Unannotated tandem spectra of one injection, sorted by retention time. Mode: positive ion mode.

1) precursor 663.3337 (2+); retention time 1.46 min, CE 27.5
data <- data.frame(mz = c(1288.724, 1287.718, 663.341, 495.266, 195.123, 177.113, 155.071, 143.081, 133.086, 131.071, 113.060, 95.049, 91.955, 91.949),
  intensity = c(28, 100, 24, 5, 4, 15, 5, 6, 63, 5, 5, 4, 4, 6))

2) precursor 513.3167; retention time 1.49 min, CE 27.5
data <- data.frame(mz = c(477.190, 358.264, 235.092, 185.077, 184.074, 184.059, 116.972, 104.107, 91.950, 84.884, 57.018),
  intensity = c(65, 14, 17, 21, 100, 18, 17, 32, 28, 13, 92))

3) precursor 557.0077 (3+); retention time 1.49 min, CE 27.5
data <- data.frame(mz = c(955.947, 850.576, 503.246, 235.193, 223.226, 220.623, 211.247, 160.220, 148.010, 144.393, 133.086, 117.259, 116.059),
  intensity = c(100, 89, 84, 72, 75, 61, 69, 63, 57, 49, 60, 54, 46))

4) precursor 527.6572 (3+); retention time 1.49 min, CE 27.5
data <- data.frame(mz = c(884.449, 381.026, 321.507, 291.063, 266.219, 265.259, 262.838, 135.260, 109.838),
  intensity = c(64, 77, 48, 100, 43, 52, 44, 28, 34))

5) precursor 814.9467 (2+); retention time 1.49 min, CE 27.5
data <- data.frame(mz = c(1479.802, 1435.766, 1391.744, 1347.724, 1318.376, 1303.686, 585.295, 541.267, 497.238, 453.212, 409.185, 365.160, 321.135, 133.087),
  intensity = c(38, 41, 48, 33, 18, 27, 45, 20, 32, 20, 23, 21, 17, 100))

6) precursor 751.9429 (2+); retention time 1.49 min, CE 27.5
data <- data.frame(mz = c(1465.818, 1464.826, 1463.821, 283.177, 209.118, 195.124, 177.112, 175.098, 155.071, 133.086, 131.071, 117.092, 113.060, 111.045),
  intensity = c(13, 50, 36, 6, 13, 5, 26, 6, 9, 100, 9, 4, 7, 9))

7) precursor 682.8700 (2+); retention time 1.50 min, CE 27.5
data <- data.frame(mz = c(1215.605, 1171.604, 1127.576, 1083.554, 1039.515, 699.085, 541.264, 498.683, 453.210, 390.982, 321.130, 316.086, 315.078, 133.086),
  intensity = c(30, 32, 21, 20, 20, 16, 26, 16, 22, 62, 19, 24, 28, 100))

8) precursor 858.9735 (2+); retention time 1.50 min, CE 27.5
data <- data.frame(mz = c(1568.871, 1456.649, 1392.757, 1197.596, 618.717, 552.080, 453.215, 409.190, 199.133, 170.895, 146.910, 133.086, 126.562, 123.779),
  intensity = c(31, 32, 32, 25, 28, 23, 34, 22, 26, 17, 14, 100, 14, 15))

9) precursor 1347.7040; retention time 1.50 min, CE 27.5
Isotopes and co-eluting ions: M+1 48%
data <- data.frame(mz = c(1347.720, 918.980, 761.807, 543.302, 467.287, 337.908, 218.262, 100.963),
  intensity = c(100, 10, 9, 8, 10, 8, 7, 8))

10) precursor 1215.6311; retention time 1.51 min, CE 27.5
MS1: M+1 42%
data <- data.frame(mz = c(1215.646, 1144.631, 945.179, 943.403, 510.422, 340.724, 135.071, 111.083, 91.954, 91.948),
  intensity = c(100, 11, 11, 9, 10, 9, 9, 9, 37, 18))

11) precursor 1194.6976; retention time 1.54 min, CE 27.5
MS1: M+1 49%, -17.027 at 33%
data <- data.frame(mz = c(1134.103, 693.944, 287.147, 241.094, 216.001, 196.898, 154.099, 133.086, 111.045, 91.952, 90.872, 89.060),
  intensity = c(19, 16, 17, 16, 13, 15, 16, 62, 15, 71, 16, 100))

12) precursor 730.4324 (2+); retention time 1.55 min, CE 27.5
data <- data.frame(mz = c(1421.789, 487.762, 420.650, 419.228, 380.334, 287.153, 243.124, 239.149, 177.113, 137.060, 133.086, 131.071, 113.060, 111.045),
  intensity = c(10, 6, 7, 6, 6, 6, 8, 8, 30, 11, 100, 10, 9, 11))

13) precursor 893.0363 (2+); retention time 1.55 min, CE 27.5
data <- data.frame(mz = c(1745.978, 1473.499, 1351.981, 1351.657, 986.996, 827.096, 610.020, 592.408, 585.360, 294.680, 261.658, 239.150, 177.113, 133.086),
  intensity = c(28, 24, 28, 26, 21, 23, 20, 22, 22, 16, 20, 25, 44, 100))

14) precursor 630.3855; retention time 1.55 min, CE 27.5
data <- data.frame(mz = c(489.136, 133.087, 91.952, 89.060),
  intensity = c(21, 64, 54, 100))

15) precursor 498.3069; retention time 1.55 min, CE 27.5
data <- data.frame(mz = c(480.279, 426.054, 278.185, 184.073, 108.921, 91.953, 60.091),
  intensity = c(31, 28, 29, 40, 25, 100, 28))

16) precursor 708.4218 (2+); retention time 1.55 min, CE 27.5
data <- data.frame(mz = c(1376.733, 871.717, 380.662, 327.205, 283.177, 243.124, 191.209, 177.113, 155.071, 137.060, 133.086, 131.071, 125.059, 111.044),
  intensity = c(6, 5, 6, 6, 6, 7, 5, 27, 6, 6, 100, 8, 5, 13))

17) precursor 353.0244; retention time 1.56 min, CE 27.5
data <- data.frame(mz = c(327.047, 309.038, 293.008, 291.028, 265.048, 263.041, 225.110, 91.951),
  intensity = c(34, 100, 28, 29, 53, 39, 28, 35))

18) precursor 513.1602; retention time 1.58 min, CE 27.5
data <- data.frame(mz = c(513.163, 495.327, 477.194, 366.229, 249.759, 199.956, 185.077, 184.074, 183.213, 105.111, 104.107, 91.953, 91.949, 86.097),
  intensity = c(50, 11, 4, 4, 3, 3, 26, 100, 4, 16, 78, 6, 5, 3))

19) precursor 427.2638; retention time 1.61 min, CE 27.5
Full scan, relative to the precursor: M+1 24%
data <- data.frame(mz = c(427.268, 427.148),
  intensity = c(100, 1))

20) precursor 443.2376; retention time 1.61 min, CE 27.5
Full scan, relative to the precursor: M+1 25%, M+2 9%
data <- data.frame(mz = c(443.242, 276.848, 229.737, 111.863, 95.881, 91.952, 85.029),
  intensity = c(100, 6, 6, 7, 6, 9, 5))

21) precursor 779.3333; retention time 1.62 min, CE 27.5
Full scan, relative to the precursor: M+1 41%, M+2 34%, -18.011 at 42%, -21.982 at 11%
data <- data.frame(mz = c(779.341, 579.823, 538.372, 518.363, 327.665, 133.087, 91.951, 89.060, 65.937),
  intensity = c(100, 8, 7, 8, 7, 9, 15, 15, 6))

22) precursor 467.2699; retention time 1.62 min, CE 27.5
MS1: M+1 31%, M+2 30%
data <- data.frame(mz = c(467.274, 305.017, 251.848, 91.954, 91.949, 83.892, 51.919, 51.917),
  intensity = c(100, 2, 2, 3, 2, 2, 5, 2))

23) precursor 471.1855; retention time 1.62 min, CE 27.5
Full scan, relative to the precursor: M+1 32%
data <- data.frame(mz = c(471.186, 345.065, 253.101, 252.094, 237.107, 235.115, 235.091, 219.175, 161.071, 160.077, 146.061, 120.081, 92.090, 91.951),
  intensity = c(4, 3, 14, 4, 5, 4, 100, 77, 5, 3, 8, 6, 2, 7))

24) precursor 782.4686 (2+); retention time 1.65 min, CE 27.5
data <- data.frame(mz = c(1495.822, 1301.819, 1301.059, 942.375, 786.562, 754.601, 708.294, 379.815, 308.770, 215.116, 183.601, 177.112, 133.086, 131.070),
  intensity = c(13, 13, 14, 13, 11, 13, 11, 11, 10, 8, 7, 37, 100, 8))

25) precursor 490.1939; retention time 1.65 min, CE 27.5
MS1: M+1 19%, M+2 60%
data <- data.frame(mz = c(369.353, 235.920, 194.157, 143.071, 122.061, 93.011, 91.950, 76.005, 57.034),
  intensity = c(44, 51, 42, 40, 42, 64, 100, 37, 68))

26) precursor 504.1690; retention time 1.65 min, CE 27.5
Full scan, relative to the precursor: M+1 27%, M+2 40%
data <- data.frame(mz = c(504.173, 298.123, 267.080, 238.100, 219.113, 207.058, 203.119, 179.063, 175.087, 148.004, 146.060, 125.016),
  intensity = c(14, 5, 100, 6, 2, 3, 8, 10, 8, 3, 70, 7))

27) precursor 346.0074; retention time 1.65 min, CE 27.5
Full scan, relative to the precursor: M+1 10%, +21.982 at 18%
data <- data.frame(mz = c(302.031, 177.070, 153.971, 153.872, 146.020, 115.124, 113.053, 91.952, 86.114),
  intensity = c(100, 23, 24, 25, 23, 28, 23, 34, 25))

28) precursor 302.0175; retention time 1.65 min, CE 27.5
data <- data.frame(mz = c(270.124, 261.147, 227.119, 158.060, 112.100),
  intensity = c(82, 4, 100, 8, 7))

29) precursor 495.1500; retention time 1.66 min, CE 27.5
data <- data.frame(mz = c(495.154, 459.175, 353.345, 234.162, 173.794, 91.955, 91.949, 67.050, 55.017),
  intensity = c(100, 6, 4, 4, 3, 7, 7, 3, 5))

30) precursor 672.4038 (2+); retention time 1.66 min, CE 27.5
data <- data.frame(mz = c(510.655, 183.481, 177.113, 166.052, 152.689, 135.190, 133.086, 111.045, 95.048),
  intensity = c(12, 11, 22, 10, 10, 13, 100, 14, 9))

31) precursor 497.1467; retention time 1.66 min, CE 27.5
data <- data.frame(mz = c(497.151, 457.216, 277.281, 260.017, 239.050, 230.019, 223.852, 180.893, 91.952, 80.094, 54.895, 51.900),
  intensity = c(100, 4, 4, 4, 4, 4, 4, 4, 16, 4, 4, 3))

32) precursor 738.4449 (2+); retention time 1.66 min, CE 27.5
data <- data.frame(mz = c(1088.305, 948.757, 744.817, 519.153, 393.303, 283.177, 241.080, 239.151, 229.073, 177.113, 155.071, 133.086, 111.045),
  intensity = c(9, 9, 9, 8, 9, 12, 7, 8, 7, 35, 7, 100, 8))

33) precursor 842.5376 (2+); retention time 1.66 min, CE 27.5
data <- data.frame(mz = c(745.052, 416.848, 415.004, 391.864, 377.741, 323.261, 269.815, 262.693, 177.113, 149.170, 133.086, 127.697),
  intensity = c(25, 23, 24, 21, 21, 44, 22, 26, 31, 16, 100, 15))

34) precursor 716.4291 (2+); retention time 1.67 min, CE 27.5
data <- data.frame(mz = c(759.425, 625.188, 506.127, 283.177, 219.734, 179.632, 178.225, 177.112, 175.097, 133.086, 111.045, 99.045),
  intensity = c(9, 9, 8, 8, 7, 7, 7, 34, 8, 100, 9, 10))

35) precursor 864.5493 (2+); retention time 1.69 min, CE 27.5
data <- data.frame(mz = c(1228.281, 970.182, 323.256, 275.163, 254.290, 177.113, 156.563, 156.438, 153.220, 133.086),
  intensity = c(46, 34, 40, 30, 29, 29, 25, 21, 23, 100))

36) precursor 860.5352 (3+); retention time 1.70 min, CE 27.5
data <- data.frame(mz = c(1606.611, 1327.188, 1039.880, 713.218, 671.771, 609.625, 323.259, 239.151, 198.592, 189.687, 177.112),
  intensity = c(85, 81, 100, 65, 72, 63, 66, 64, 49, 47, 66))

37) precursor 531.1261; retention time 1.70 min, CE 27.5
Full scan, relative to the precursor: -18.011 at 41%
data <- data.frame(mz = c(531.131, 290.034, 157.894, 91.949, 55.078, 52.066),
  intensity = c(100, 12, 11, 13, 9, 9))

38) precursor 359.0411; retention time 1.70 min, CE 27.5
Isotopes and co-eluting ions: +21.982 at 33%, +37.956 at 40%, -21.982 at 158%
data <- data.frame(mz = c(359.045, 315.057, 301.039, 287.061, 271.062, 269.050, 257.050, 226.010, 204.025, 199.991, 196.005, 128.993, 91.952),
  intensity = c(100, 7, 13, 19, 6, 40, 6, 5, 9, 11, 4, 4, 20))

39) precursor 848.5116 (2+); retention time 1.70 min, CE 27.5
data <- data.frame(mz = c(559.564, 471.155, 448.799, 418.222, 294.829, 229.780, 181.278, 177.113, 163.146, 144.518, 133.086, 117.570),
  intensity = c(27, 27, 25, 21, 22, 20, 20, 43, 17, 17, 100, 13))

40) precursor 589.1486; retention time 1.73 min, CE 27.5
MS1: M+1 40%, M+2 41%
data <- data.frame(mz = c(589.155, 553.181, 519.308, 377.372, 272.782, 243.928, 91.955, 91.950, 89.060, 66.923, 52.030),
  intensity = c(100, 5, 4, 5, 4, 4, 4, 7, 5, 4, 3))

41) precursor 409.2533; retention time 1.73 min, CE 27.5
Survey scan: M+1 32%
data <- data.frame(mz = c(409.257, 91.950),
  intensity = c(100, 1))

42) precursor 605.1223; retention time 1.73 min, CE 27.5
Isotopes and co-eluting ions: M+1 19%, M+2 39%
data <- data.frame(mz = c(605.127, 585.899, 365.403, 91.952),
  intensity = c(100, 27, 25, 100))

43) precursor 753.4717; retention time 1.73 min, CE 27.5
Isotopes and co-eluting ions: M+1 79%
data <- data.frame(mz = c(753.479, 553.437, 418.664, 133.087, 130.961, 102.067, 95.038, 91.951, 89.060),
  intensity = c(100, 7, 8, 15, 7, 7, 7, 19, 22))

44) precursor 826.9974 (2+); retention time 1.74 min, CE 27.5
data <- data.frame(mz = c(1100.975, 859.964, 334.225, 291.362, 177.113, 165.512, 145.779, 133.086, 126.157, 122.854),
  intensity = c(20, 24, 18, 17, 21, 12, 12, 100, 10, 10))

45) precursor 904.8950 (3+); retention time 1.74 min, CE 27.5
data <- data.frame(mz = c(1514.723, 908.271, 579.368, 381.099, 209.678, 203.163),
  intensity = c(100, 94, 88, 66, 62, 61))

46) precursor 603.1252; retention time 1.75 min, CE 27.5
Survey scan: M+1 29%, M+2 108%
data <- data.frame(mz = c(603.133, 501.698, 393.747, 334.093, 260.706, 136.111, 134.099, 91.953, 91.941, 89.060),
  intensity = c(62, 41, 34, 37, 33, 29, 32, 100, 35, 37))

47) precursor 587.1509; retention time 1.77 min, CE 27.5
data <- data.frame(mz = c(587.158, 423.752, 178.933, 108.076, 91.952, 55.993),
  intensity = c(100, 10, 9, 9, 36, 8))

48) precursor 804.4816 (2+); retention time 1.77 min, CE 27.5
data <- data.frame(mz = c(246.726, 231.452, 227.736, 217.031, 210.002, 193.083, 188.886, 178.740, 177.113, 173.320, 165.297, 146.868, 145.067, 133.086),
  intensity = c(19, 18, 17, 17, 16, 19, 17, 18, 24, 16, 18, 14, 14, 100))

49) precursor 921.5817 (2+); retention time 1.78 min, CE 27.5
data <- data.frame(mz = c(597.986, 533.478, 266.677, 236.676, 196.794, 173.000, 166.871, 151.998, 150.161, 133.086),
  intensity = c(73, 75, 58, 54, 50, 49, 48, 51, 57, 100))

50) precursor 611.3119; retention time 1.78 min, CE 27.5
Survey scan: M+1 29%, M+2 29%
data <- data.frame(mz = c(611.319, 540.587, 466.250, 346.023, 311.014, 95.861, 91.953, 89.060, 72.940, 67.924, 57.075),
  intensity = c(100, 8, 8, 7, 8, 7, 22, 13, 6, 7, 5))

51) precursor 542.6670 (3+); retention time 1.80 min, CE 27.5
data <- data.frame(mz = c(793.443, 545.597, 524.312, 472.818, 346.524, 184.074, 176.232, 159.228, 148.112, 130.548),
  intensity = c(9, 8, 9, 6, 6, 100, 5, 5, 4, 4))

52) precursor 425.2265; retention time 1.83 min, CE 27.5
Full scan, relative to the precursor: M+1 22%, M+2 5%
data <- data.frame(mz = c(425.230, 260.897, 159.098, 113.066, 91.951, 78.893),
  intensity = c(100, 26, 25, 21, 50, 21))

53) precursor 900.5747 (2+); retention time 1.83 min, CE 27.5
data <- data.frame(mz = c(1402.086, 1397.449, 1359.105, 1034.624, 514.318, 323.256, 319.656, 307.264, 231.405, 177.112, 168.912, 133.086),
  intensity = c(36, 42, 40, 34, 30, 36, 28, 80, 20, 24, 20, 100))

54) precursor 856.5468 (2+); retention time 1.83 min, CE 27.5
data <- data.frame(mz = c(1548.376, 1170.649, 765.235, 628.454, 335.605, 307.264, 248.277, 228.755, 203.982, 177.112, 175.771, 166.884, 153.857, 133.087),
  intensity = c(25, 26, 25, 24, 18, 61, 18, 19, 15, 15, 14, 15, 16, 100))

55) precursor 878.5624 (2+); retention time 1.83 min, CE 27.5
data <- data.frame(mz = c(1437.243, 1070.438, 790.832, 674.343, 530.648, 369.092, 368.239, 307.264, 212.016, 209.394, 145.694, 135.940, 133.086, 132.140),
  intensity = c(40, 42, 35, 35, 33, 27, 30, 100, 22, 23, 19, 17, 100, 17))

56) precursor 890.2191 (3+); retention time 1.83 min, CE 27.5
data <- data.frame(mz = c(1856.420, 589.930, 558.406, 370.426, 325.275),
  intensity = c(100, 71, 76, 60, 55))

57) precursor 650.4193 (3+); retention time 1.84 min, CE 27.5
data <- data.frame(mz = c(1931.102, 1114.830, 867.208, 733.164, 337.066, 276.041, 244.382, 190.303, 187.932, 166.117, 136.340),
  intensity = c(100, 84, 78, 88, 63, 63, 56, 58, 54, 49, 47))

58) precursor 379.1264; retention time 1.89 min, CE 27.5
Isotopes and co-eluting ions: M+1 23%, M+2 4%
data <- data.frame(mz = c(358.033, 344.759, 338.064, 309.170, 233.155, 221.914, 194.135, 160.077, 91.949),
  intensity = c(38, 40, 40, 70, 42, 37, 39, 100, 39))

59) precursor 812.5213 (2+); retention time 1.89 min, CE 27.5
data <- data.frame(mz = c(386.721, 384.695, 382.195, 307.264, 206.396, 133.086, 131.070, 129.789, 123.137, 122.863),
  intensity = c(24, 24, 22, 79, 18, 100, 16, 19, 16, 14))

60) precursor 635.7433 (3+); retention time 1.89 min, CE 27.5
data <- data.frame(mz = c(916.263, 756.647, 508.111, 330.631, 326.981, 307.732, 246.489, 230.742, 214.937, 178.119, 161.555, 152.053, 144.990, 140.294),
  intensity = c(100, 73, 69, 75, 62, 60, 47, 58, 47, 51, 54, 45, 43, 43))

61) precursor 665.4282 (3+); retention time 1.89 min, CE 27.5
data <- data.frame(mz = c(1521.831, 1319.420, 665.430, 585.600, 455.786, 386.685, 299.151, 161.035, 156.324),
  intensity = c(100, 61, 74, 60, 60, 48, 49, 34, 33))

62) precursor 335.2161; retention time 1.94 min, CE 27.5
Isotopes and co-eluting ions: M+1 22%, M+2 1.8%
data <- data.frame(mz = c(335.220),
  intensity = c(100))

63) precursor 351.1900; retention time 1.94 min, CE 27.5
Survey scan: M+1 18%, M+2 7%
data <- data.frame(mz = c(235.039, 229.962, 127.830, 91.949, 55.057, 50.079),
  intensity = c(45, 29, 28, 100, 24, 20))

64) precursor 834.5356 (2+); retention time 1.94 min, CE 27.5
data <- data.frame(mz = c(583.736, 307.264, 219.966, 177.112, 146.046, 133.087, 131.070),
  intensity = c(25, 100, 17, 18, 14, 98, 14))

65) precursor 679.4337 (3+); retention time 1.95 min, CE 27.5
data <- data.frame(mz = c(679.441, 384.750, 212.212, 196.211, 166.561, 143.325),
  intensity = c(100, 3, 2, 2, 2, 2))

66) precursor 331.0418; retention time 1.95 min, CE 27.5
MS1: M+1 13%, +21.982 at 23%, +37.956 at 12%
data <- data.frame(mz = c(304.183, 287.057, 269.045, 246.276, 243.065, 91.954, 91.949),
  intensity = c(35, 100, 40, 34, 47, 61, 60))

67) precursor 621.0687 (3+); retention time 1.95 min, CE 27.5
data <- data.frame(mz = c(908.758, 841.981, 585.988, 555.265, 361.899, 294.455, 136.716),
  intensity = c(100, 89, 81, 88, 78, 63, 47))

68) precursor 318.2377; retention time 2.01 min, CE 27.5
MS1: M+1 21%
data <- data.frame(mz = c(318.241, 91.952, 83.926),
  intensity = c(100, 8, 2))

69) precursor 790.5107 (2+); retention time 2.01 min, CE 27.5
data <- data.frame(mz = c(754.496, 729.038, 579.650, 511.814, 462.165, 449.450, 442.640, 385.404, 369.907, 307.609, 307.265, 284.024, 249.752, 133.086),
  intensity = c(54, 42, 34, 34, 33, 35, 33, 34, 37, 29, 81, 29, 28, 100))

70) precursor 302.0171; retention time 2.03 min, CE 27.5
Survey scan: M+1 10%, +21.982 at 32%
data <- data.frame(mz = c(216.640, 183.536, 137.209, 112.100, 80.286, 70.065, 65.755, 65.313, 60.621, 58.838),
  intensity = c(14, 14, 15, 100, 12, 15, 12, 13, 16, 12))

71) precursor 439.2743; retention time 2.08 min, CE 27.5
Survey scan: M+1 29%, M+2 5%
data <- data.frame(mz = c(439.278, 221.111, 219.175, 91.951),
  intensity = c(11, 28, 100, 3))

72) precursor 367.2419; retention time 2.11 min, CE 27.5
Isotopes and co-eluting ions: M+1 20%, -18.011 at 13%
data <- data.frame(mz = c(367.247, 218.810, 168.892, 156.176, 91.950, 86.041, 53.898),
  intensity = c(100, 4, 4, 5, 7, 3, 2))

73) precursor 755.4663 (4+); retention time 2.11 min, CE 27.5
data <- data.frame(mz = c(1701.769, 849.656, 803.724, 755.478, 411.773, 379.297, 300.979, 272.122, 255.544, 222.283, 212.306),
  intensity = c(7, 6, 6, 100, 6, 6, 5, 4, 5, 5, 4))

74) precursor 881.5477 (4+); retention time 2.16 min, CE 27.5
data <- data.frame(mz = c(3142.751, 2706.059, 1727.980, 1586.864, 1068.884, 961.582, 579.394, 531.153, 483.943, 372.639, 309.280, 307.263, 303.237, 277.718),
  intensity = c(90, 80, 77, 100, 79, 73, 70, 67, 65, 57, 67, 79, 58, 53))

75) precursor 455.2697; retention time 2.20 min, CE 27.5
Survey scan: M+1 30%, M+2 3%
data <- data.frame(mz = c(455.274, 237.106, 219.175, 120.081),
  intensity = c(9, 18, 100, 24))

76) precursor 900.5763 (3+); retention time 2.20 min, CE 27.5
data <- data.frame(mz = c(1035.504, 668.581, 325.275, 309.430, 309.278, 284.449, 240.153),
  intensity = c(42, 35, 100, 30, 35, 33, 29))

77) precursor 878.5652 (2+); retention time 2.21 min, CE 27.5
data <- data.frame(mz = c(1308.217, 509.299, 509.105, 489.660, 363.821, 325.274, 318.231, 309.286, 307.265, 251.071, 204.887, 177.113, 175.097, 133.086),
  intensity = c(26, 24, 38, 21, 18, 63, 18, 19, 32, 17, 19, 28, 19, 100))

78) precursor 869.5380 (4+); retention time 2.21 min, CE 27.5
data <- data.frame(mz = c(3365.901, 2717.981, 1407.030, 883.850, 509.241, 399.402, 355.915, 335.686, 327.458, 309.280, 307.265, 283.175),
  intensity = c(79, 78, 62, 63, 100, 56, 48, 44, 49, 92, 78, 60))

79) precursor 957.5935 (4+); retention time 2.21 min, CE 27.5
data <- data.frame(mz = c(1555.737, 509.263),
  intensity = c(100, 82))

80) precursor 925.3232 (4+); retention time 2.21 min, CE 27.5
data <- data.frame(mz = c(1027.309, 610.752, 456.719, 309.279, 257.055),
  intensity = c(100, 78, 86, 98, 59))

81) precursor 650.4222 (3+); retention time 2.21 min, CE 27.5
data <- data.frame(mz = c(1611.586, 1420.381, 1212.620, 779.951, 736.914, 432.655, 397.238, 373.770, 153.717, 151.909),
  intensity = c(94, 100, 91, 75, 90, 68, 71, 67, 52, 44))

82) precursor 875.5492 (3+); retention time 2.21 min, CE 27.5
data <- data.frame(mz = c(1378.628, 1143.032, 985.256, 449.949, 414.067, 363.083, 309.280, 281.248, 231.484, 229.457, 201.158),
  intensity = c(33, 36, 32, 30, 30, 30, 43, 100, 26, 23, 24))

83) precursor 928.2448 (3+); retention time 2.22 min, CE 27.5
data <- data.frame(mz = c(1530.050, 975.246, 461.454, 384.586, 300.668, 281.467),
  intensity = c(97, 100, 78, 76, 77, 70))

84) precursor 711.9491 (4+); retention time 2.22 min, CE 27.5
data <- data.frame(mz = c(2603.334, 813.589, 391.395, 366.660, 287.409, 281.250, 195.514, 195.121),
  intensity = c(100, 81, 62, 88, 72, 74, 47, 48))

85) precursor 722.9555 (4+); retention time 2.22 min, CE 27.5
data <- data.frame(mz = c(1605.109, 977.590, 532.514, 485.211, 371.230, 309.281, 307.266, 281.249, 266.536, 198.699),
  intensity = c(100, 90, 63, 66, 69, 90, 78, 97, 60, 48))

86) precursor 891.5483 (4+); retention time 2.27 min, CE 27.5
data <- data.frame(mz = c(2639.734, 1196.411, 917.896, 788.429, 535.882, 510.442, 411.057, 351.247, 309.282, 307.265, 281.251, 245.232),
  intensity = c(60, 52, 49, 60, 49, 44, 41, 35, 100, 63, 66, 34))

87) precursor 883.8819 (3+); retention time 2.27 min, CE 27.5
data <- data.frame(mz = c(2576.167, 1885.360, 743.910, 735.447, 643.470, 640.193, 486.737, 309.278, 307.263, 280.260, 273.009, 239.149, 214.566, 199.298),
  intensity = c(100, 88, 71, 72, 65, 84, 65, 73, 65, 50, 58, 69, 52, 45))

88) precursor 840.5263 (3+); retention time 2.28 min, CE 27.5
data <- data.frame(mz = c(1414.623, 1174.351, 808.258, 724.274, 613.838, 509.125, 509.058, 309.279, 307.265, 286.598, 283.175, 281.249, 177.113, 175.098),
  intensity = c(26, 29, 25, 23, 28, 22, 42, 100, 59, 19, 20, 45, 66, 18))

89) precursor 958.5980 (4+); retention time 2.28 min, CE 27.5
data <- data.frame(mz = c(3560.217, 1005.815, 670.795, 509.219, 491.299, 490.292, 456.945, 370.881, 327.202, 309.280, 307.262, 306.994, 274.144),
  intensity = c(40, 25, 28, 39, 27, 30, 24, 25, 31, 100, 44, 21, 22))

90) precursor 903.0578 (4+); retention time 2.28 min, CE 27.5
data <- data.frame(mz = c(3200.276, 2034.326, 653.323, 548.262, 543.167, 384.218, 327.204, 309.279, 307.263, 283.176),
  intensity = c(58, 40, 37, 37, 35, 30, 32, 100, 37, 30))

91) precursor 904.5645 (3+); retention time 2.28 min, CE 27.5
data <- data.frame(mz = c(461.094, 309.279, 281.248, 271.236, 233.636, 216.282, 206.340, 205.101),
  intensity = c(32, 75, 100, 30, 27, 25, 26, 27))

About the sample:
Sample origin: Mus musculus
Acquired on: Thermo Q Exactive Orbitrap
Study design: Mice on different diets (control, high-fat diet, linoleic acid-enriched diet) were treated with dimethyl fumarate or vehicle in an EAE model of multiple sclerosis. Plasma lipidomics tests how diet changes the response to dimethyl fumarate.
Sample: treatment: vehicle; medium: high-fat diet; material: blood plasma; diet: HFD; sample source: Plasma
Dataset: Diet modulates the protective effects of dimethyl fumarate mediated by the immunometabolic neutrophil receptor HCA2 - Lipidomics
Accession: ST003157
